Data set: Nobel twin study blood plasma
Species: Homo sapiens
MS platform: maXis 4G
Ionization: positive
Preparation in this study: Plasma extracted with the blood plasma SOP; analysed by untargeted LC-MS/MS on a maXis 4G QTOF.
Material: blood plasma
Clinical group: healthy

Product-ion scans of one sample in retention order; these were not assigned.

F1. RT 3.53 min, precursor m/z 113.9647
| m/z | rel. int. |
|---|---|
| 90.9481 | 9 |
| 113.9639 | 100 |

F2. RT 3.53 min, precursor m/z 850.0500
| m/z | rel. int. |
|---|---|
| 132.9956 | 11 |
| 135.0011 | 9 |
| 190.9612 | 13 |
| 211.1072 | 10 |
| 234.7846 | 10 |
| 235.2222 | 9 |
| 243.9497 | 10 |
| 247.9447 | 11 |
| 248.9193 | 14 |
| 256.9724 | 9 |
| 259.9910 | 9 |
| 319.1903 | 11 |
| 356.9395 | 11 |
| 391.1687 | 9 |
| 418.9496 | 13 |
| 428.9743 | 13 |
| 453.1277 | 11 |
| 462.7833 | 10 |
| 521.8840 | 11 |
| 591.3286 | 12 |
| 675.9880 | 26 |
| 712.5409 | 11 |
| 718.2797 | 11 |
| 728.0459 | 9 |
| 770.2462 | 10 |
| 808.0010 | 100 |
| 809.0143 | 37 |
| 850.0483 | 37 |

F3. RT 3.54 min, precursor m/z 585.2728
| m/z | rel. int. |
|---|---|
| 144.0475 | 17 |
| 157.0897 | 22 |
| 181.0748 | 15 |
| 184.0768 | 19 |
| 188.0322 | 14 |
| 192.9730 | 16 |
| 213.1454 | 15 |
| 225.1067 | 17 |
| 226.1006 | 15 |
| 241.1331 | 13 |
| 255.1106 | 13 |
| 269.1039 | 18 |
| 271.1504 | 14 |
| 285.1303 | 15 |
| 299.1375 | 45 |
| 301.1591 | 18 |
| 306.8262 | 14 |
| 316.1470 | 19 |
| 397.0840 | 14 |
| 408.1739 | 20 |
| 412.9935 | 14 |
| 441.0751 | 27 |
| 463.2136 | 14 |
| 464.2099 | 13 |
| 526.9532 | 13 |
| 559.1224 | 14 |
| 572.3256 | 17 |
| 585.2743 | 100 |

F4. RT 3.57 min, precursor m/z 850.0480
| m/z | rel. int. |
|---|---|
| 145.0603 | 9 |
| 157.0967 | 7 |
| 162.9680 | 8 |
| 169.0993 | 9 |
| 175.0766 | 10 |
| 175.9881 | 8 |
| 195.1039 | 8 |
| 201.0539 | 12 |
| 227.9230 | 8 |
| 272.0944 | 11 |
| 296.1249 | 9 |
| 305.2346 | 8 |
| 307.9853 | 8 |
| 320.9152 | 7 |
| 327.1318 | 7 |
| 363.9327 | 7 |
| 369.9690 | 7 |
| 478.6891 | 7 |
| 557.4756 | 8 |
| 563.9634 | 11 |
| 590.8621 | 8 |
| 635.0424 | 8 |
| 769.1646 | 8 |
| 792.0617 | 8 |
| 807.9992 | 100 |
| 809.0109 | 14 |
| 811.0126 | 10 |
| 850.0516 | 22 |

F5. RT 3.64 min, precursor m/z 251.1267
| m/z | rel. int. |
|---|---|
| 111.0814 | 10 |
| 154.9916 | 8 |
| 169.1176 | 7 |
| 188.0270 | 9 |
| 193.0176 | 7 |
| 207.1398 | 8 |
| 228.9961 | 11 |
| 232.8966 | 6 |
| 248.9920 | 6 |
| 251.1283 | 100 |

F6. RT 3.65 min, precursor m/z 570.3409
| m/z | rel. int. |
|---|---|
| 86.1015 | 12 |
| 104.1035 | 14 |
| 184.0750 | 86 |
| 205.8882 | 11 |
| 231.0581 | 10 |
| 233.0349 | 13 |
| 234.9838 | 11 |
| 254.1508 | 10 |
| 258.1172 | 10 |
| 294.1793 | 11 |
| 294.9403 | 11 |
| 299.9532 | 11 |
| 306.1164 | 15 |
| 309.1801 | 11 |
| 408.2700 | 11 |
| 431.0521 | 14 |
| 463.7432 | 14 |
| 485.9255 | 12 |
| 504.4589 | 13 |
| 519.5068 | 11 |
| 528.1575 | 12 |
| 531.2708 | 14 |
| 534.3126 | 11 |
| 548.0026 | 11 |
| 549.2491 | 11 |
| 552.3302 | 43 |
| 561.4941 | 11 |
| 570.3418 | 100 |

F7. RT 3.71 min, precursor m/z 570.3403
| m/z | rel. int. |
|---|---|
| 104.1096 | 14 |
| 115.0388 | 20 |
| 149.0151 | 14 |
| 157.0177 | 14 |
| 162.0775 | 15 |
| 184.0476 | 15 |
| 184.0761 | 65 |
| 197.0774 | 14 |
| 209.0458 | 18 |
| 209.0848 | 19 |
| 220.9326 | 17 |
| 268.7467 | 17 |
| 308.8125 | 13 |
| 323.0340 | 18 |
| 348.9079 | 15 |
| 369.2359 | 15 |
| 396.9413 | 18 |
| 412.2100 | 20 |
| 438.7959 | 13 |
| 452.2417 | 14 |
| 480.7323 | 14 |
| 509.1865 | 16 |
| 521.2188 | 16 |
| 535.5189 | 16 |
| 536.9352 | 16 |
| 549.7277 | 16 |
| 552.3367 | 39 |
| 570.3469 | 100 |

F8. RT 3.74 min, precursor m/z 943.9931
| m/z | rel. int. |
|---|---|
| 80.9475 | 8 |
| 164.9291 | 7 |
| 167.1008 | 7 |
| 179.0382 | 7 |
| 186.0876 | 8 |
| 295.1502 | 7 |
| 300.0815 | 6 |
| 310.1207 | 9 |
| 314.9792 | 8 |
| 359.0774 | 6 |
| 386.0566 | 7 |
| 398.9483 | 8 |
| 406.1391 | 7 |
| 561.2016 | 6 |
| 581.4348 | 8 |
| 588.3558 | 9 |
| 599.1208 | 7 |
| 629.1022 | 7 |
| 646.9633 | 8 |
| 655.2810 | 13 |
| 749.5591 | 6 |
| 750.0640 | 8 |
| 837.5212 | 6 |
| 871.1631 | 7 |
| 875.7324 | 7 |
| 893.9166 | 6 |
| 895.0538 | 6 |
| 943.9856 | 100 |

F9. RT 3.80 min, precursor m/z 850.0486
| m/z | rel. int. |
|---|---|
| 175.9217 | 6 |
| 203.0483 | 6 |
| 246.9999 | 8 |
| 250.9176 | 6 |
| 266.1440 | 5 |
| 281.0867 | 6 |
| 344.9827 | 7 |
| 354.1024 | 6 |
| 426.0951 | 6 |
| 439.0017 | 6 |
| 562.2737 | 8 |
| 642.1552 | 9 |
| 655.3870 | 6 |
| 666.9308 | 7 |
| 669.2056 | 7 |
| 675.9813 | 13 |
| 683.8547 | 6 |
| 755.1204 | 5 |
| 757.1683 | 5 |
| 761.8295 | 7 |
| 763.0628 | 6 |
| 807.8795 | 7 |
| 808.0016 | 100 |
| 809.0245 | 13 |
| 820.0832 | 8 |
| 845.3923 | 7 |
| 848.0873 | 5 |
| 850.0528 | 30 |

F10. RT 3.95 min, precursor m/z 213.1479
| m/z | rel. int. |
|---|---|
| 82.9454 | 5 |
| 84.9614 | 6 |
| 98.9865 | 7 |
| 105.0717 | 6 |
| 128.0305 | 5 |
| 134.0996 | 7 |
| 138.0974 | 12 |
| 139.1176 | 6 |
| 143.9991 | 4 |
| 149.9440 | 10 |
| 162.0110 | 3 |
| 168.9805 | 4 |
| 179.1057 | 8 |
| 184.8758 | 4 |
| 186.0108 | 10 |
| 190.9557 | 8 |
| 191.0863 | 6 |
| 194.0022 | 5 |
| 194.8403 | 5 |
| 213.1484 | 100 |

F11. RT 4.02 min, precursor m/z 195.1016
| m/z | rel. int. |
|---|---|
| 79.0556 | 71 |
| 84.9652 | 80 |
| 107.0335 | 71 |
| 108.0231 | 100 |
| 135.0873 | 80 |
| 138.0629 | 55 |
| 139.0525 | 60 |
| 149.0445 | 55 |
| 151.0774 | 62 |
| 154.0598 | 53 |
| 154.1217 | 65 |
| 161.0995 | 44 |
| 171.0771 | 53 |
| 177.0560 | 56 |
| 177.0991 | 71 |
| 179.1067 | 40 |
| 190.9609 | 58 |

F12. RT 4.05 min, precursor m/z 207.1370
| m/z | rel. int. |
|---|---|
| 78.9875 | 9 |
| 81.0749 | 8 |
| 100.9914 | 8 |
| 108.0540 | 3 |
| 123.0491 | 10 |
| 133.0641 | 14 |
| 145.1041 | 6 |
| 149.0618 | 14 |
| 161.9989 | 10 |
| 163.1144 | 20 |
| 164.1193 | 8 |
| 165.0270 | 12 |
| 170.0633 | 9 |
| 183.0231 | 6 |
| 189.0228 | 9 |
| 189.0825 | 12 |
| 190.0247 | 7 |
| 191.1086 | 9 |
| 191.1509 | 6 |
| 193.9863 | 6 |
| 203.0564 | 10 |
| 204.0298 | 9 |
| 207.1364 | 100 |

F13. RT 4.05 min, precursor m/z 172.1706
| m/z | rel. int. |
|---|---|
| 95.0844 | 11 |
| 102.1247 | 12 |
| 111.0449 | 10 |
| 114.0780 | 9 |
| 114.0935 | 10 |
| 126.0890 | 25 |
| 128.9507 | 8 |
| 129.9869 | 9 |
| 131.1255 | 10 |
| 131.9348 | 23 |
| 132.0039 | 15 |
| 134.9450 | 10 |
| 149.9408 | 30 |
| 150.9600 | 12 |
| 153.0902 | 12 |
| 153.1317 | 11 |
| 167.0047 | 8 |
| 172.1705 | 100 |

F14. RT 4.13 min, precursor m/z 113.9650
| m/z | rel. int. |
|---|---|
| 84.0817 | 9 |
| 86.0594 | 13 |
| 113.9632 | 100 |

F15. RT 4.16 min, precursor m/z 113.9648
| m/z | rel. int. |
|---|---|
| 94.0008 | 12 |
| 113.9649 | 100 |

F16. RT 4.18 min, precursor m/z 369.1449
| m/z | rel. int. |
|---|---|
| 155.0856 | 9 |
| 163.0698 | 12 |
| 183.0698 | 14 |
| 204.9085 | 10 |
| 208.0576 | 14 |
| 219.1031 | 10 |
| 233.1345 | 12 |
| 235.2083 | 11 |
| 247.1648 | 13 |
| 251.1665 | 10 |
| 254.1002 | 12 |
| 266.2421 | 9 |
| 279.0927 | 12 |
| 285.0208 | 9 |
| 306.9727 | 14 |
| 307.2210 | 11 |
| 323.1649 | 17 |
| 325.0123 | 21 |
| 329.1166 | 9 |
| 331.0780 | 9 |
| 337.1219 | 61 |
| 338.1227 | 24 |
| 347.9978 | 13 |
| 349.8846 | 15 |
| 356.0663 | 10 |
| 366.0903 | 9 |
| 367.1836 | 19 |
| 369.1499 | 100 |

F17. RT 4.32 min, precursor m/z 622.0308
| m/z | rel. int. |
|---|---|
| 161.1331 | 2 |
| 184.0757 | 5 |
| 186.9722 | 2 |
| 214.9907 | 2 |
| 226.9728 | 2 |
| 229.9238 | 3 |
| 247.9364 | 2 |
| 250.9154 | 2 |
| 253.1943 | 3 |
| 265.9502 | 2 |
| 269.9359 | 2 |
| 274.9396 | 2 |
| 288.0105 | 2 |
| 289.9488 | 4 |
| 292.9485 | 3 |
| 311.9514 | 3 |
| 373.9721 | 3 |
| 391.9642 | 2 |
| 432.3187 | 2 |
| 433.9814 | 3 |
| 437.1286 | 3 |
| 455.9901 | 2 |
| 457.9775 | 2 |
| 524.2495 | 3 |
| 527.7160 | 2 |
| 540.0033 | 11 |
| 559.0153 | 3 |
| 622.0292 | 100 |

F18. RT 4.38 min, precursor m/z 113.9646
| m/z | rel. int. |
|---|---|
| 90.9517 | 11 |
| 113.9648 | 100 |

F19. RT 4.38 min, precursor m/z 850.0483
| m/z | rel. int. |
|---|---|
| 104.1082 | 15 |
| 176.9926 | 8 |
| 203.0564 | 13 |
| 222.8420 | 8 |
| 227.9304 | 15 |
| 231.1134 | 10 |
| 237.1479 | 15 |
| 245.9297 | 8 |
| 299.9315 | 12 |
| 319.9444 | 8 |
| 342.9740 | 8 |
| 359.9538 | 13 |
| 379.1703 | 8 |
| 411.9746 | 10 |
| 424.9817 | 9 |
| 445.2167 | 8 |
| 470.0148 | 8 |
| 482.9864 | 8 |
| 551.3239 | 8 |
| 584.9716 | 8 |
| 627.6361 | 8 |
| 650.7521 | 9 |
| 651.4143 | 8 |
| 676.9969 | 8 |
| 807.9953 | 100 |
| 809.0092 | 28 |
| 810.0032 | 8 |
| 850.0502 | 22 |

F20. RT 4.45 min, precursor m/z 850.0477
| m/z | rel. int. |
|---|---|
| 80.9492 | 7 |
| 104.1059 | 16 |
| 110.0719 | 7 |
| 164.9561 | 9 |
| 183.9531 | 8 |
| 192.8434 | 7 |
| 217.0156 | 7 |
| 237.9393 | 8 |
| 272.9894 | 10 |
| 395.2004 | 13 |
| 401.1346 | 8 |
| 402.8943 | 7 |
| 404.2217 | 10 |
| 435.0687 | 9 |
| 460.9789 | 9 |
| 466.9173 | 8 |
| 523.9534 | 8 |
| 525.1027 | 7 |
| 543.9714 | 10 |
| 563.9669 | 8 |
| 606.8221 | 9 |
| 607.1358 | 9 |
| 632.8793 | 8 |
| 675.9855 | 8 |
| 695.9964 | 10 |
| 808.0072 | 100 |
| 808.9994 | 32 |
| 850.0355 | 18 |

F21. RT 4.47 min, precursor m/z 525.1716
| m/z | rel. int. |
|---|---|
| 86.0999 | 5 |
| 124.0120 | 3 |
| 139.0393 | 5 |
| 181.0873 | 6 |
| 223.1028 | 6 |
| 229.0447 | 5 |
| 241.0823 | 37 |
| 242.0841 | 6 |
| 253.0742 | 4 |
| 263.0878 | 6 |
| 267.1140 | 5 |
| 271.0800 | 4 |
| 275.8628 | 4 |
| 283.1544 | 5 |
| 284.9870 | 4 |
| 285.0723 | 100 |
| 285.9499 | 3 |
| 286.0755 | 21 |
| 286.1187 | 4 |
| 317.1623 | 5 |
| 337.0868 | 4 |
| 346.2528 | 4 |
| 392.0276 | 5 |
| 419.2061 | 7 |
| 498.9950 | 5 |
| 507.1613 | 4 |
| 508.2576 | 4 |
| 523.2440 | 6 |

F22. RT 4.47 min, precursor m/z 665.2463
| m/z | rel. int. |
|---|---|
| 105.1054 | 17 |
| 137.0845 | 15 |
| 144.0844 | 16 |
| 184.0682 | 16 |
| 187.0910 | 14 |
| 188.0689 | 33 |
| 198.1043 | 17 |
| 217.1023 | 17 |
| 233.0919 | 16 |
| 237.0854 | 16 |
| 239.0775 | 15 |
| 241.1017 | 32 |
| 243.1129 | 19 |
| 263.0855 | 22 |
| 269.0922 | 31 |
| 286.0777 | 17 |
| 315.1355 | 100 |
| 331.0126 | 23 |
| 333.1136 | 30 |
| 363.1746 | 15 |
| 425.1331 | 31 |
| 425.2267 | 29 |
| 427.2250 | 16 |
| 430.2330 | 17 |
| 443.1552 | 27 |
| 461.1488 | 19 |
| 464.1012 | 18 |
| 575.1019 | 16 |

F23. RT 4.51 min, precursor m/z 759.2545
| m/z | rel. int. |
|---|---|
| 163.0467 | 5 |
| 181.0518 | 6 |
| 191.0785 | 3 |
| 209.0874 | 4 |
| 227.0968 | 4 |
| 235.0639 | 48 |
| 236.0693 | 6 |
| 241.0825 | 10 |
| 253.0763 | 63 |
| 254.0798 | 5 |
| 271.0854 | 54 |
| 272.0919 | 8 |
| 279.0561 | 9 |
| 285.0741 | 21 |
| 289.0965 | 6 |
| 297.0653 | 15 |
| 315.0743 | 18 |
| 431.1769 | 12 |
| 475.1647 | 18 |
| 476.1714 | 7 |
| 477.1613 | 3 |
| 519.1558 | 100 |
| 520.1644 | 25 |
| 521.1576 | 10 |
| 531.1214 | 3 |
| 537.1656 | 33 |
| 538.1675 | 11 |
| 539.1627 | 3 |

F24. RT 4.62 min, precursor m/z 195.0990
| m/z | rel. int. |
|---|---|
| 119.0871 | 63 |
| 122.0993 | 35 |
| 135.0417 | 100 |
| 135.0776 | 37 |
| 135.1237 | 65 |
| 138.0658 | 78 |
| 139.0743 | 56 |
| 145.0281 | 41 |
| 150.0921 | 52 |
| 154.9448 | 33 |
| 161.0948 | 78 |
| 169.1279 | 44 |
| 170.9440 | 46 |
| 177.1284 | 69 |
| 179.1067 | 30 |

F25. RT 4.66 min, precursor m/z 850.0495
| m/z | rel. int. |
|---|---|
| 104.1067 | 11 |
| 129.1050 | 14 |
| 148.9616 | 11 |
| 159.0990 | 11 |
| 175.0349 | 13 |
| 182.9713 | 13 |
| 240.1302 | 10 |
| 247.9362 | 12 |
| 270.1089 | 12 |
| 313.1100 | 11 |
| 316.1407 | 14 |
| 336.9727 | 10 |
| 359.9354 | 10 |
| 505.2060 | 10 |
| 515.1916 | 12 |
| 546.8654 | 10 |
| 600.2977 | 11 |
| 613.4230 | 11 |
| 655.9871 | 11 |
| 668.3179 | 11 |
| 675.9891 | 13 |
| 723.0797 | 14 |
| 769.9026 | 11 |
| 807.0678 | 12 |
| 807.9973 | 100 |
| 809.0010 | 16 |
| 847.6913 | 15 |
| 850.0571 | 40 |

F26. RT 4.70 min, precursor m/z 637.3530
| m/z | rel. int. |
|---|---|
| 104.1077 | 13 |
| 120.0808 | 20 |
| 129.0939 | 10 |
| 145.1056 | 10 |
| 168.0602 | 12 |
| 184.0754 | 17 |
| 189.1271 | 11 |
| 189.1609 | 9 |
| 246.0485 | 10 |
| 255.2223 | 10 |
| 274.9677 | 9 |
| 284.2107 | 9 |
| 299.1389 | 22 |
| 360.9995 | 9 |
| 366.2008 | 15 |
| 406.9915 | 11 |
| 412.8615 | 10 |
| 413.1147 | 12 |
| 429.3080 | 11 |
| 461.3284 | 100 |
| 462.3253 | 10 |
| 479.0191 | 9 |
| 553.3169 | 11 |
| 598.2672 | 9 |
| 604.9880 | 10 |
| 611.1480 | 11 |
| 635.1602 | 13 |
| 637.3557 | 86 |

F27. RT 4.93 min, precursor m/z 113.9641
| m/z | rel. int. |
|---|---|
| 90.9476 | 18 |
| 113.9656 | 100 |

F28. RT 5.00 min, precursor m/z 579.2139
| m/z | rel. int. |
|---|---|
| 89.0607 | 12 |
| 125.0013 | 35 |
| 141.0238 | 11 |
| 184.0775 | 97 |
| 195.0732 | 12 |
| 196.1276 | 15 |
| 228.1401 | 13 |
| 278.8172 | 13 |
| 335.1401 | 14 |
| 342.0334 | 13 |
| 349.0934 | 11 |
| 385.1703 | 61 |
| 390.8590 | 12 |
| 393.9299 | 15 |
| 401.2998 | 26 |
| 401.3521 | 12 |
| 403.1785 | 100 |
| 404.1884 | 36 |
| 412.2183 | 13 |
| 421.1901 | 39 |
| 423.2010 | 11 |
| 435.2093 | 11 |
| 459.1684 | 30 |
| 476.2484 | 13 |
| 550.3176 | 21 |
| 559.3345 | 17 |
| 576.3318 | 47 |
| 579.2135 | 81 |

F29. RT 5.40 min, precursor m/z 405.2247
| m/z | rel. int. |
|---|---|
| 84.9608 | 9 |
| 104.0715 | 12 |
| 123.0773 | 10 |
| 166.0602 | 10 |
| 175.1469 | 7 |
| 179.0859 | 7 |
| 188.0579 | 10 |
| 189.0270 | 8 |
| 190.1273 | 10 |
| 196.1446 | 8 |
| 207.0952 | 10 |
| 207.9859 | 11 |
| 217.0815 | 10 |
| 247.0575 | 8 |
| 269.1400 | 12 |
| 279.1176 | 10 |
| 311.2033 | 13 |
| 319.0550 | 8 |
| 339.0011 | 7 |
| 344.2258 | 11 |
| 351.0412 | 7 |
| 351.0990 | 10 |
| 353.2068 | 7 |
| 370.1206 | 7 |
| 373.2407 | 10 |
| 403.2088 | 26 |
| 403.3505 | 7 |
| 405.2272 | 100 |

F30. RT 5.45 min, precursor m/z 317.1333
| m/z | rel. int. |
|---|---|
| 101.0261 | 38 |
| 135.0043 | 28 |
| 136.0792 | 21 |
| 150.0745 | 14 |
| 163.0898 | 29 |
| 187.0861 | 18 |
| 188.0867 | 16 |
| 191.0781 | 23 |
| 196.1039 | 21 |
| 206.1093 | 15 |
| 211.0910 | 14 |
| 212.1135 | 24 |
| 225.1001 | 30 |
| 226.1134 | 15 |
| 227.0882 | 24 |
| 227.1267 | 16 |
| 240.1235 | 26 |
| 253.0997 | 15 |
| 255.1209 | 16 |
| 256.2759 | 17 |
| 257.1121 | 29 |
| 269.2049 | 19 |
| 271.1031 | 21 |
| 271.1482 | 21 |
| 299.1082 | 42 |
| 299.1416 | 100 |
| 300.1305 | 31 |
| 300.1637 | 16 |

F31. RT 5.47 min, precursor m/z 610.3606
| m/z | rel. int. |
|---|---|
| 104.1095 | 58 |
| 120.0824 | 19 |
| 159.1157 | 25 |
| 163.1482 | 21 |
| 175.9206 | 21 |
| 184.0733 | 39 |
| 199.1456 | 17 |
| 241.1939 | 19 |
| 244.0747 | 19 |
| 249.0430 | 16 |
| 307.0081 | 18 |
| 317.1765 | 34 |
| 317.2238 | 20 |
| 320.0573 | 17 |
| 335.1890 | 43 |
| 341.2831 | 47 |
| 342.2921 | 20 |
| 365.3147 | 17 |
| 405.1745 | 19 |
| 413.1908 | 19 |
| 416.3203 | 100 |
| 417.3211 | 64 |
| 435.3360 | 26 |
| 467.2607 | 29 |
| 499.2583 | 17 |
| 558.2912 | 24 |
| 569.2610 | 23 |
| 574.2635 | 18 |

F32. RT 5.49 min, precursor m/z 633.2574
| m/z | rel. int. |
|---|---|
| 104.1109 | 6 |
| 211.1203 | 9 |
| 212.1327 | 7 |
| 213.1018 | 6 |
| 224.1028 | 6 |
| 225.1041 | 15 |
| 229.0982 | 5 |
| 238.0857 | 5 |
| 239.0793 | 6 |
| 255.1108 | 13 |
| 271.1061 | 9 |
| 271.1509 | 11 |
| 281.1263 | 5 |
| 282.1382 | 5 |
| 283.1068 | 10 |
| 283.1393 | 7 |
| 286.1359 | 8 |
| 299.0964 | 6 |
| 299.1402 | 92 |
| 300.1394 | 19 |
| 301.1319 | 14 |
| 327.1374 | 8 |
| 370.1483 | 7 |
| 411.1590 | 5 |
| 429.1768 | 12 |
| 575.3010 | 7 |
| 590.2562 | 6 |
| 633.2531 | 100 |

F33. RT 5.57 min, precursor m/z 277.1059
| m/z | rel. int. |
|---|---|
| 79.0555 | 4 |
| 80.9458 | 4 |
| 86.0953 | 3 |
| 135.1163 | 5 |
| 139.1158 | 6 |
| 167.0443 | 4 |
| 170.0942 | 4 |
| 177.0708 | 5 |
| 189.0469 | 3 |
| 191.9489 | 4 |
| 192.9201 | 5 |
| 195.0304 | 5 |
| 217.0584 | 3 |
| 218.1239 | 3 |
| 221.1051 | 4 |
| 231.1414 | 4 |
| 236.9498 | 5 |
| 240.9743 | 4 |
| 252.2358 | 3 |
| 259.1406 | 3 |
| 263.1440 | 7 |
| 267.1346 | 2 |
| 275.1555 | 5 |
| 275.2805 | 15 |
| 277.1058 | 100 |

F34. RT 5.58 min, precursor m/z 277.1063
| m/z | rel. int. |
|---|---|
| 95.0905 | 2 |
| 118.9192 | 2 |
| 127.0353 | 1 |
| 136.9241 | 3 |
| 151.1469 | 2 |
| 162.9468 | 3 |
| 169.1237 | 3 |
| 184.0709 | 5 |
| 185.0981 | 2 |
| 189.0204 | 3 |
| 198.9717 | 2 |
| 204.8819 | 1 |
| 211.1518 | 3 |
| 213.9262 | 3 |
| 218.0059 | 2 |
| 225.0265 | 1 |
| 233.0058 | 3 |
| 233.1277 | 3 |
| 241.0046 | 3 |
| 253.0143 | 3 |
| 258.1544 | 1 |
| 261.0773 | 3 |
| 263.9733 | 4 |
| 267.0948 | 3 |
| 272.9994 | 3 |
| 274.2776 | 4 |
| 275.2772 | 4 |
| 277.1064 | 100 |

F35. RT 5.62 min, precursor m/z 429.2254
| m/z | rel. int. |
|---|---|
| 83.0490 | 5 |
| 84.9612 | 6 |
| 96.0194 | 7 |
| 97.0663 | 7 |
| 163.0222 | 5 |
| 173.1141 | 6 |
| 175.0332 | 5 |
| 181.0939 | 9 |
| 215.1027 | 8 |
| 232.9102 | 5 |
| 237.1521 | 7 |
| 241.1258 | 5 |
| 242.8938 | 5 |
| 255.0764 | 5 |
| 275.1279 | 7 |
| 294.9474 | 7 |
| 300.8491 | 10 |
| 310.1324 | 7 |
| 329.1121 | 7 |
| 329.1928 | 5 |
| 343.2176 | 5 |
| 344.9867 | 7 |
| 347.2172 | 6 |
| 375.6646 | 7 |
| 387.8998 | 5 |
| 427.2034 | 11 |
| 427.2778 | 5 |
| 429.2246 | 100 |

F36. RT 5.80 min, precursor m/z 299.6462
| m/z | rel. int. |
|---|---|
| 86.1021 | 48 |
| 91.0955 | 34 |
| 97.0632 | 49 |
| 104.1086 | 40 |
| 117.0748 | 50 |
| 156.0945 | 40 |
| 162.9472 | 55 |
| 167.1040 | 33 |
| 180.9581 | 50 |
| 184.0406 | 42 |
| 184.0734 | 100 |
| 216.9808 | 35 |
| 229.1499 | 45 |
| 231.0776 | 35 |
| 239.0432 | 38 |
| 240.1598 | 49 |
| 241.1065 | 37 |
| 249.1933 | 39 |
| 250.0829 | 32 |
| 257.0740 | 32 |
| 261.0081 | 43 |
| 269.0923 | 31 |
| 281.0625 | 32 |
| 282.7536 | 40 |
| 287.9979 | 47 |
| 291.1270 | 37 |
| 296.0698 | 46 |
| 298.1227 | 37 |

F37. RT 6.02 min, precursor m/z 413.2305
| m/z | rel. int. |
|---|---|
| 81.0371 | 9 |
| 109.1000 | 8 |
| 119.0849 | 11 |
| 123.0802 | 9 |
| 135.0802 | 12 |
| 171.0591 | 7 |
| 180.0059 | 11 |
| 194.8452 | 10 |
| 199.1359 | 15 |
| 203.1451 | 7 |
| 217.0800 | 10 |
| 218.1291 | 7 |
| 244.1177 | 8 |
| 246.8254 | 15 |
| 252.9878 | 9 |
| 295.1071 | 10 |
| 321.2001 | 10 |
| 323.8964 | 10 |
| 327.1074 | 9 |
| 351.7942 | 9 |
| 352.2078 | 10 |
| 353.1390 | 8 |
| 367.3009 | 9 |
| 381.2420 | 8 |
| 382.9414 | 13 |
| 395.2316 | 9 |
| 411.2170 | 32 |
| 413.2310 | 100 |

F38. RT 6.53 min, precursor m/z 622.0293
| m/z | rel. int. |
|---|---|
| 127.9732 | 2 |
| 196.1173 | 2 |
| 204.9737 | 6 |
| 213.1088 | 3 |
| 225.9337 | 2 |
| 229.9236 | 3 |
| 245.9422 | 2 |
| 247.9360 | 4 |
| 263.9501 | 3 |
| 269.9348 | 2 |
| 274.9272 | 6 |
| 290.9236 | 4 |
| 313.1058 | 2 |
| 332.9376 | 2 |
| 341.1866 | 3 |
| 380.1479 | 2 |
| 381.1803 | 2 |
| 391.3247 | 2 |
| 412.4516 | 3 |
| 413.9789 | 4 |
| 435.1766 | 2 |
| 455.9870 | 4 |
| 475.9947 | 5 |
| 477.9956 | 5 |
| 540.0052 | 12 |
| 551.5849 | 2 |
| 612.8340 | 3 |
| 622.0316 | 100 |

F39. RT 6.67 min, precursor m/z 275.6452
| m/z | rel. int. |
|---|---|
| 109.1008 | 36 |
| 118.9843 | 35 |
| 121.1004 | 93 |
| 166.0667 | 33 |
| 169.0497 | 29 |
| 170.0786 | 43 |
| 171.0358 | 32 |
| 177.1274 | 38 |
| 180.9589 | 35 |
| 184.0751 | 75 |
| 188.9264 | 38 |
| 189.0064 | 34 |
| 192.9696 | 29 |
| 204.0997 | 40 |
| 206.9485 | 35 |
| 210.9630 | 48 |
| 220.8812 | 34 |
| 223.9792 | 54 |
| 229.0434 | 29 |
| 237.0518 | 44 |
| 237.9897 | 68 |
| 240.1054 | 100 |
| 255.1284 | 46 |
| 255.9980 | 85 |
| 256.2725 | 41 |
| 266.1226 | 33 |
| 269.0095 | 40 |
| 272.9668 | 38 |

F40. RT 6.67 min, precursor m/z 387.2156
| m/z | rel. int. |
|---|---|
| 80.9479 | 56 |
| 91.0562 | 65 |
| 93.0721 | 75 |
| 101.0556 | 54 |
| 113.0285 | 52 |
| 157.1064 | 44 |
| 172.0856 | 51 |
| 173.0626 | 46 |
| 175.0785 | 75 |
| 181.0893 | 49 |
| 208.9604 | 40 |
| 213.0701 | 44 |
| 233.1239 | 51 |
| 239.9174 | 46 |
| 266.1697 | 48 |
| 273.2233 | 48 |
| 284.8778 | 40 |
| 306.0167 | 76 |
| 307.2350 | 71 |
| 309.1709 | 59 |
| 325.1181 | 59 |
| 344.2346 | 52 |
| 346.0346 | 56 |
| 365.1673 | 51 |
| 369.1935 | 52 |
| 371.2367 | 48 |
| 385.2318 | 100 |
| 385.3419 | 63 |

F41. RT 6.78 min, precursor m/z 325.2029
| m/z | rel. int. |
|---|---|
| 105.0711 | 5 |
| 115.0380 | 7 |
| 135.0403 | 5 |
| 139.0374 | 6 |
| 153.0563 | 26 |
| 162.0673 | 7 |
| 167.0782 | 6 |
| 175.1122 | 5 |
| 189.1072 | 6 |
| 191.1055 | 13 |
| 209.1180 | 100 |
| 210.1223 | 33 |
| 237.1135 | 63 |
| 238.1165 | 9 |
| 250.0969 | 5 |
| 251.1389 | 9 |
| 265.1480 | 5 |
| 265.2241 | 6 |
| 269.1375 | 59 |
| 270.1486 | 5 |
| 271.1357 | 6 |
| 283.1222 | 6 |
| 285.1502 | 5 |
| 293.1418 | 9 |
| 293.1747 | 15 |
| 294.1855 | 7 |
| 305.2213 | 12 |
| 325.2062 | 74 |

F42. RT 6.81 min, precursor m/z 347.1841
| m/z | rel. int. |
|---|---|
| 81.0679 | 12 |
| 117.1592 | 9 |
| 124.1208 | 11 |
| 128.0661 | 14 |
| 135.1136 | 10 |
| 138.0453 | 10 |
| 151.0000 | 10 |
| 159.0824 | 9 |
| 174.1361 | 11 |
| 184.1738 | 10 |
| 197.1274 | 9 |
| 207.1400 | 9 |
| 240.1072 | 10 |
| 255.2540 | 10 |
| 263.9774 | 10 |
| 265.1070 | 10 |
| 274.0878 | 12 |
| 285.1760 | 17 |
| 291.2310 | 11 |
| 302.9400 | 11 |
| 303.1056 | 11 |
| 305.1378 | 21 |
| 312.2909 | 9 |
| 313.2979 | 11 |
| 341.1250 | 11 |
| 345.1735 | 21 |
| 345.2094 | 11 |
| 347.1830 | 100 |

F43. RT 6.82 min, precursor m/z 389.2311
| m/z | rel. int. |
|---|---|
| 86.0969 | 5 |
| 109.0622 | 4 |
| 123.0780 | 4 |
| 146.0756 | 5 |
| 149.0236 | 5 |
| 153.0202 | 7 |
| 157.0966 | 5 |
| 159.0776 | 4 |
| 163.1488 | 4 |
| 206.0113 | 5 |
| 224.0985 | 4 |
| 234.1469 | 6 |
| 235.1283 | 5 |
| 261.1422 | 5 |
| 271.1669 | 4 |
| 275.1369 | 5 |
| 293.2324 | 5 |
| 322.9077 | 4 |
| 329.0305 | 5 |
| 334.2704 | 5 |
| 341.2343 | 5 |
| 365.0643 | 5 |
| 371.2951 | 5 |
| 372.7772 | 7 |
| 380.2561 | 5 |
| 385.0621 | 4 |
| 387.2144 | 22 |
| 389.2332 | 100 |

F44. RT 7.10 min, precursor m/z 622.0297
| m/z | rel. int. |
|---|---|
| 87.0482 | 3 |
| 104.1115 | 4 |
| 145.0166 | 3 |
| 184.0756 | 3 |
| 188.9675 | 4 |
| 206.9711 | 3 |
| 208.9263 | 3 |
| 212.9244 | 7 |
| 226.9110 | 3 |
| 227.9273 | 4 |
| 249.9007 | 3 |
| 283.9534 | 3 |
| 311.9480 | 4 |
| 315.0685 | 3 |
| 331.9557 | 3 |
| 352.9444 | 4 |
| 363.3003 | 13 |
| 370.9594 | 3 |
| 371.2268 | 3 |
| 393.9752 | 6 |
| 477.9818 | 6 |
| 496.0106 | 3 |
| 521.3145 | 3 |
| 527.3167 | 5 |
| 540.0057 | 5 |
| 558.0262 | 4 |
| 566.3229 | 3 |
| 622.0276 | 100 |

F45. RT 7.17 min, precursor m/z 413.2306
| m/z | rel. int. |
|---|---|
| 105.0713 | 2 |
| 116.9186 | 2 |
| 120.0922 | 2 |
| 145.0856 | 3 |
| 184.0747 | 5 |
| 203.1171 | 2 |
| 213.0199 | 2 |
| 235.0727 | 2 |
| 250.0501 | 2 |
| 257.0841 | 2 |
| 258.1570 | 2 |
| 258.1847 | 2 |
| 277.2999 | 2 |
| 279.1815 | 2 |
| 314.2126 | 2 |
| 323.1223 | 2 |
| 326.1142 | 2 |
| 331.2289 | 2 |
| 351.1669 | 2 |
| 369.1985 | 4 |
| 370.1677 | 3 |
| 371.2313 | 3 |
| 378.2190 | 2 |
| 384.2701 | 2 |
| 399.2553 | 2 |
| 411.2207 | 8 |
| 411.3640 | 2 |
| 413.2331 | 100 |

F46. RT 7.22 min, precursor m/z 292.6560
| m/z | rel. int. |
|---|---|
| 93.0693 | 17 |
| 110.9745 | 16 |
| 125.0029 | 53 |
| 128.9866 | 11 |
| 136.9296 | 32 |
| 149.0152 | 12 |
| 154.9368 | 14 |
| 166.0647 | 18 |
| 172.9485 | 13 |
| 174.9454 | 10 |
| 180.9553 | 11 |
| 184.0735 | 77 |
| 195.0678 | 11 |
| 198.9661 | 12 |
| 207.9420 | 16 |
| 210.9692 | 13 |
| 225.0841 | 11 |
| 228.1224 | 14 |
| 229.1938 | 14 |
| 234.0965 | 12 |
| 240.1028 | 100 |
| 241.1137 | 13 |
| 242.9790 | 13 |
| 245.2449 | 12 |
| 254.1103 | 11 |
| 269.9805 | 13 |
| 271.1235 | 14 |
| 275.2405 | 12 |

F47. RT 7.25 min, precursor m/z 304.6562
| m/z | rel. int. |
|---|---|
| 83.0535 | 9 |
| 99.0796 | 9 |
| 104.1077 | 18 |
| 112.9914 | 18 |
| 117.0745 | 15 |
| 118.9205 | 16 |
| 119.0295 | 13 |
| 124.9995 | 15 |
| 131.0024 | 16 |
| 131.0911 | 10 |
| 158.0403 | 25 |
| 160.9881 | 13 |
| 162.9468 | 13 |
| 165.0265 | 9 |
| 169.0437 | 9 |
| 180.9586 | 43 |
| 184.0740 | 100 |
| 185.0808 | 9 |
| 192.9575 | 10 |
| 198.9695 | 15 |
| 201.1268 | 10 |
| 206.9471 | 10 |
| 210.9706 | 24 |
| 227.0719 | 11 |
| 228.9739 | 10 |
| 240.0981 | 41 |
| 289.2188 | 12 |
| 298.1351 | 12 |

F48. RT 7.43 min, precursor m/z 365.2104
| m/z | rel. int. |
|---|---|
| 81.0690 | 5 |
| 99.0833 | 7 |
| 105.0666 | 6 |
| 147.1155 | 5 |
| 157.0938 | 4 |
| 165.0772 | 4 |
| 189.1150 | 4 |
| 193.0767 | 5 |
| 258.0730 | 5 |
| 260.7203 | 4 |
| 261.0712 | 4 |
| 281.1965 | 4 |
| 299.2139 | 5 |
| 302.9771 | 4 |
| 315.2276 | 4 |
| 317.2311 | 4 |
| 317.9237 | 3 |
| 340.3255 | 5 |
| 343.2274 | 7 |
| 346.1835 | 6 |
| 347.1980 | 4 |
| 349.2187 | 5 |
| 349.3100 | 6 |
| 363.1858 | 5 |
| 363.2163 | 6 |
| 363.2464 | 15 |
| 363.2798 | 12 |
| 365.2099 | 100 |

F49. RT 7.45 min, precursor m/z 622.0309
| m/z | rel. int. |
|---|---|
| 184.0755 | 5 |
| 188.9843 | 7 |
| 207.9534 | 4 |
| 227.9326 | 4 |
| 232.9088 | 4 |
| 247.9299 | 5 |
| 250.9157 | 4 |
| 264.9303 | 4 |
| 265.0125 | 12 |
| 274.9359 | 7 |
| 283.0180 | 14 |
| 287.9537 | 4 |
| 289.9420 | 9 |
| 294.9422 | 4 |
| 330.0225 | 4 |
| 339.2892 | 5 |
| 363.2916 | 8 |
| 371.9705 | 4 |
| 401.2337 | 5 |
| 413.9875 | 4 |
| 415.9762 | 4 |
| 430.8851 | 4 |
| 441.2397 | 6 |
| 455.9837 | 7 |
| 510.6761 | 4 |
| 540.0131 | 13 |
| 605.1398 | 5 |
| 622.0278 | 100 |

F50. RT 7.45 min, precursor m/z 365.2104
| m/z | rel. int. |
|---|---|
| 91.0545 | 7 |
| 121.0617 | 6 |
| 125.1001 | 7 |
| 133.1072 | 6 |
| 147.0851 | 7 |
| 154.9390 | 8 |
| 161.1060 | 5 |
| 175.1477 | 5 |
| 185.0731 | 6 |
| 191.0151 | 6 |
| 191.1417 | 6 |
| 192.9241 | 5 |
| 208.9223 | 4 |
| 229.0365 | 7 |
| 229.0733 | 9 |
| 252.8882 | 8 |
| 259.1690 | 5 |
| 265.2712 | 6 |
| 267.1978 | 4 |
| 289.1314 | 6 |
| 296.0595 | 4 |
| 299.2061 | 7 |
| 306.2533 | 4 |
| 330.2237 | 4 |
| 331.2305 | 16 |
| 363.2051 | 16 |
| 363.2534 | 19 |
| 365.2125 | 100 |

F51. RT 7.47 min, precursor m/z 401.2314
| m/z | rel. int. |
|---|---|
| 104.1080 | 7 |
| 109.0614 | 8 |
| 151.9552 | 6 |
| 153.0612 | 8 |
| 164.0795 | 6 |
| 165.0533 | 7 |
| 182.9305 | 7 |
| 197.0959 | 6 |
| 216.0758 | 6 |
| 227.0278 | 7 |
| 258.1305 | 6 |
| 260.0930 | 6 |
| 276.1150 | 8 |
| 291.0092 | 6 |
| 325.2115 | 6 |
| 339.1088 | 6 |
| 343.0703 | 6 |
| 365.1923 | 6 |
| 366.3174 | 8 |
| 380.2728 | 6 |
| 381.1656 | 6 |
| 381.2482 | 13 |
| 383.1642 | 6 |
| 383.2800 | 6 |
| 399.1737 | 6 |
| 399.2461 | 39 |
| 399.3528 | 6 |
| 401.2315 | 100 |
